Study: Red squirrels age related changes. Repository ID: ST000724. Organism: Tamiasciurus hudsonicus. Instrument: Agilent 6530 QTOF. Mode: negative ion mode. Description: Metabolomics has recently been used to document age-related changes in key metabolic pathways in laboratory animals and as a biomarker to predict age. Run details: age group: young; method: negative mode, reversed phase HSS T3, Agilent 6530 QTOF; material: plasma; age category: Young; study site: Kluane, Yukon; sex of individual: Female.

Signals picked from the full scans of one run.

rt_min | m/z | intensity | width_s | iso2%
23.05 | 591.460 | 1.7e3 | 15 | -
23.05 | 666.450 | 1.6e3 | 2 | -
23.05 | 428.187 | 1.6e3 | 10 | -
23.05 | 857.520 | 1.4e3 | 22 | -
23.05 | 523.286 | 1.3e3 | 4 | -
23.05 | 397.126 | 1.2e3 | 3 | -
23.05 | 449.315 | 1.2e3 | 6 | -
23.05 | 138.898 | 1.2e3 | 4 | -
23.06 | 834.544 | 1.2e3 | 9 | -
23.07 | 480.219 | 4.5e3 | 4 | 13
23.07 | 375.251 | 4.4e3 | 3 | -
23.07 | 455.200 | 4.3e3 | 3 | -
23.07 | 436.193 | 2.9e3 | 4 | -
23.07 | 445.186 | 2.6e3 | 3 | -
23.07 | 653.555 | 2.5e3 | 2 | -
23.07 | 426.165 | 2.1e3 | 3 | -
23.07 | 443.226 | 1.9e3 | 2 | -
23.07 | 343.241 | 1.9e3 | 4 | -
23.07 | 447.164 | 1.7e3 | 3 | -
23.07 | 470.194 | 1.3e3 | 4 | -
23.07 | 316.945 | 1.3e3 | 7 | -
23.07 | 365.224 | 1.3e3 | 3 | -
23.07 | 704.463 | 1.2e3 | 3 | -
23.08 | 575.467 | 1.2e3 | 7 | -
23.08 | 518.156 | 1.1e3 | 7 | -
23.10 | 164.926 | 1.5e3 | 12 | -
23.10 | 489.217 | 1.3e3 | 3 | -
23.10 | 397.332 | 3.9e3 | 3 | -
23.10 | 138.895 | 1.7e3 | 11 | -
23.10 | 893.539 | 1.6e3 | 20 | -
23.10 | 419.319 | 1.3e3 | 4 | -
23.10 | 194.924 | 1.2e3 | 12 | -
23.11 | 463.291 | 1.5e3 | 12 | -
23.11 | 316.943 | 1.4e3 | 9 | -
23.11 | 419.312 | 1.1e3 | 6 | -
23.12 | 182.900 | 1.6e3 | 12 | -
23.13 | 423.227 | 2.2e3 | 8 | -
23.13 | 357.280 | 2.1e3 | 3 | -
23.13 | 468.220 | 2.0e3 | 4 | -
23.13 | 148.933 | 1.2e3 | 7 | -
23.14 | 192.928 | 3.1e3 | 13 | -
23.14 | 610.409 | 2.3e3 | 3 | -
23.14 | 861.552 | 1.5e3 | 18 | -
23.14 | 159.946 | 1.3e3 | 13 | -
23.14 | 203.973 | 1.2e3 | 8 | -
23.15 | 173.958 | 2.9e3 | 13 | -
23.15 | 231.931 | 1.9e3 | 13 | -
23.16 | 205.839 | 1.3e3 | 7 | -
23.17 | 164.920 | 1.2e3 | 4 | -
23.18 | 433.231 | 1.9e3 | 6 | -
23.19 | 832.532 | 2.3e3 | 10 | -
23.19 | 333.279 | 1.6e3 | 3 | -
23.19 | 494.362 | 1.6e3 | 3 | -
23.19 | 121.905 | 1.4e3 | 9 | -
23.19 | 362.944 | 1.4e3 | 12 | -
23.20 | 173.926 | 4.6e3 | 9 | -
23.20 | 163.898 | 4.3e3 | 12 | -
23.20 | 119.908 | 4.1e3 | 9 | -
23.20 | 129.936 | 3.5e3 | 9 | -
23.20 | 165.895 | 2.0e3 | 8 | -
23.20 | 483.329 | 1.3e3 | 14 | -
23.20 | 207.836 | 1.2e3 | 8 | -
23.20 | 582.412 | 1.2e3 | 3 | -
23.20 | 310.929 | 1.1e3 | 13 | -
23.20 | 499.378 | 2.9e3 | 5 | -
23.20 | 587.430 | 2.8e3 | 4 | -
23.20 | 573.448 | 1.6e3 | 3 | -
23.20 | 161.044 | 1.2e3 | 5 | -
23.20 | 571.435 | 1.1e3 | 4 | -
23.21 | 729.623 | 2.2e3 | 3 | -
23.21 | 442.232 | 1.9e3 | 6 | -
23.21 | 629.554 | 1.6e3 | 2 | -
23.21 | 862.563 | 1.1e3 | 9 | -
23.22 | 470.199 | 5.6e3 | 5 | -
23.22 | 601.206 | 3.4e3 | 5 | -
23.22 | 680.496 | 2.4e3 | 4 | -
23.22 | 587.203 | 2.2e3 | 5 | -
23.22 | 825.469 | 1.6e3 | 5 | -
23.22 | 549.197 | 1.6e3 | 6 | -
23.22 | 454.221 | 1.5e3 | 6 | -
23.22 | 815.447 | 1.4e3 | 3 | -
23.22 | 840.483 | 1.2e3 | 4 | -
23.22 | 615.186 | 1.2e3 | 6 | -
23.23 | 932.751 | 5.9e3 | 4 | 27
23.23 | 708.464 | 5.4e3 | 4 | -
23.23 | 460.169 | 4.0e3 | 4 | 45
23.23 | 398.214 | 2.8e3 | 4 | -
23.23 | 684.457 | 2.6e3 | 4 | 63
23.23 | 409.138 | 2.5e3 | 5 | -
23.23 | 692.490 | 2.2e3 | 3 | -
23.23 | 477.197 | 2.2e3 | 5 | -
23.23 | 567.536 | 2.0e3 | 3 | -
23.23 | 688.450 | 1.4e3 | 3 | 46
23.23 | 450.186 | 1.2e3 | 4 | -
23.23 | 737.457 | 1.2e3 | 4 | -
23.23 | 284.417 | 1.2e3 | 4 | -
23.24 | 669.461 | 4.8e3 | 4 | 50
23.24 | 409.208 | 4.5e3 | 4 | -
23.24 | 907.727 | 4.2e3 | 3 | 55
23.24 | 411.138 | 4.2e3 | 6 | -
23.24 | 725.494 | 3.9e3 | 3 | -
23.24 | 659.437 | 3.8e3 | 4 | 74
23.24 | 428.189 | 3.5e3 | 4 | -
23.24 | 666.456 | 3.0e3 | 3 | -
23.24 | 895.771 | 2.9e3 | 3 | -
23.24 | 719.475 | 2.6e3 | 4 | -
23.24 | 963.754 | 2.5e3 | 3 | -
23.24 | 647.475 | 2.4e3 | 3 | -
23.24 | 667.456 | 2.3e3 | 3 | -
23.24 | 947.713 | 2.2e3 | 4 | 49
23.24 | 381.194 | 2.2e3 | 4 | -
23.24 | 957.737 | 2.1e3 | 3 | 28
23.24 | 715.468 | 1.9e3 | 3 | -
23.24 | 437.199 | 1.8e3 | 4 | -
23.24 | 648.468 | 1.8e3 | 3 | -
23.24 | 440.157 | 1.8e3 | 3 | -
23.24 | 429.193 | 1.6e3 | 4 | -
23.24 | 889.751 | 1.6e3 | 2 | -
23.24 | 787.462 | 1.4e3 | 3 | -
23.24 | 783.449 | 1.4e3 | 3 | -
23.24 | 649.472 | 1.4e3 | 3 | -
23.24 | 727.478 | 1.4e3 | 3 | -
23.24 | 762.478 | 1.4e3 | 4 | -
23.24 | 698.456 | 1.1e3 | 3 | -
23.24 | 479.192 | 1.1e3 | 5 | -
23.25 | 460.171 | 3.8e3 | 6 | 47
23.25 | 597.361 | 3.0e3 | 3 | 49
23.25 | 481.210 | 2.5e3 | 6 | -
23.25 | 411.202 | 2.2e3 | 5 | -
23.25 | 793.478 | 1.5e3 | 4 | -
23.25 | 418.164 | 1.4e3 | 4 | -
23.25 | 542.166 | 1.3e3 | 4 | -
23.25 | 413.134 | 3.1e3 | 4 | -
23.25 | 471.195 | 2.3e3 | 6 | -
23.25 | 545.185 | 1.2e3 | 5 | -
23.25 | 488.228 | 1.1e3 | 4 | -
23.26 | 555.212 | 1.7e3 | 6 | -
23.26 | 499.183 | 1.7e3 | 5 | -
23.26 | 425.162 | 1.6e3 | 3 | -
23.26 | 839.477 | 1.4e3 | 3 | -
23.27 | 593.364 | 2.1e3 | 3 | -
23.27 | 424.169 | 1.2e3 | 5 | -
23.28 | 603.392 | 1.5e3 | 3 | -
23.28 | 818.554 | 1.3e3 | 5 | -
23.29 | 325.309 | 1.5e3 | 5 | -
23.30 | 569.326 | 1.7e3 | 11 | -
23.30 | 536.374 | 1.8e3 | 3 | -
23.30 | 372.304 | 1.3e3 | 3 | -
23.31 | 482.234 | 6.6e3 | 3 | 13
23.31 | 624.425 | 6.0e3 | 4 | -
23.31 | 377.268 | 3.5e3 | 3 | -
23.31 | 447.183 | 3.1e3 | 2 | -
23.31 | 438.209 | 2.7e3 | 3 | -
23.31 | 459.214 | 2.1e3 | 3 | -
23.31 | 449.182 | 2.0e3 | 4 | -
23.31 | 345.258 | 1.6e3 | 4 | -
23.31 | 445.253 | 1.6e3 | 3 | -
23.31 | 359.296 | 1.5e3 | 3 | -
23.31 | 496.210 | 1.5e3 | 3 | -
23.31 | 692.419 | 1.3e3 | 3 | -
23.31 | 614.395 | 1.3e3 | 3 | -
23.31 | 429.188 | 1.1e3 | 5 | -
23.32 | 311.294 | 3.9e3 | 4 | -
23.32 | 138.893 | 1.6e3 | 4 | -
23.32 | 472.207 | 1.4e3 | 3 | -
23.32 | 355.287 | 1.1e3 | 3 | -
23.32 | 367.238 | 1.1e3 | 3 | -
23.34 | 862.575 | 1.6e3 | 7 | -
23.34 | 863.566 | 1.2e3 | 28 | -
23.34 | 148.930 | 1.2e3 | 6 | -
23.34 | 316.944 | 1.1e3 | 6 | -
23.35 | 132.938 | 1.7e3 | 8 | -
23.35 | 148.934 | 1.6e3 | 6 | -
23.35 | 463.293 | 1.3e3 | 7 | -
23.36 | 650.439 | 1.9e3 | 4 | -
23.38 | 860.564 | 2.7e3 | 6 | -
23.38 | 470.254 | 1.2e3 | 4 | -
23.39 | 589.447 | 2.7e3 | 7 | -
23.40 | 507.311 | 3.5e3 | 2 | -
23.40 | 134.864 | 2.1e3 | 5 | -
23.42 | 170.943 | 1.1e3 | 9 | -
23.42 | 198.931 | 1.1e3 | 5 | -
23.44 | 136.893 | 4.2e3 | 55 | -
23.45 | 297.280 | 3.8e3 | 3 | -
23.45 | 469.263 | 3.5e3 | 20 | -
23.45 | 326.185 | 1.1e3 | 6 | -
23.45 | 184.898 | 1.4e3 | 12 | -
23.45 | 316.942 | 1.2e3 | 6 | -
23.45 | 381.260 | 1.1e3 | 14 | -
23.46 | 182.900 | 2.1e3 | 27 | -
23.47 | 164.925 | 1.9e3 | 39 | -
23.47 | 705.520 | 1.2e3 | 3 | -
23.48 | 583.371 | 1.8e3 | 3 | -
23.48 | 561.378 | 1.6e3 | 3 | -
23.49 | 740.505 | 1.3e3 | 3 | -
23.50 | 134.890 | 4.1e3 | 4 | -
23.51 | 716.488 | 3.2e3 | 3 | -
23.51 | 861.561 | 2.0e3 | 8 | -
23.51 | 553.334 | 1.4e3 | 3 | -
23.51 | 638.438 | 1.4e3 | 5 | -
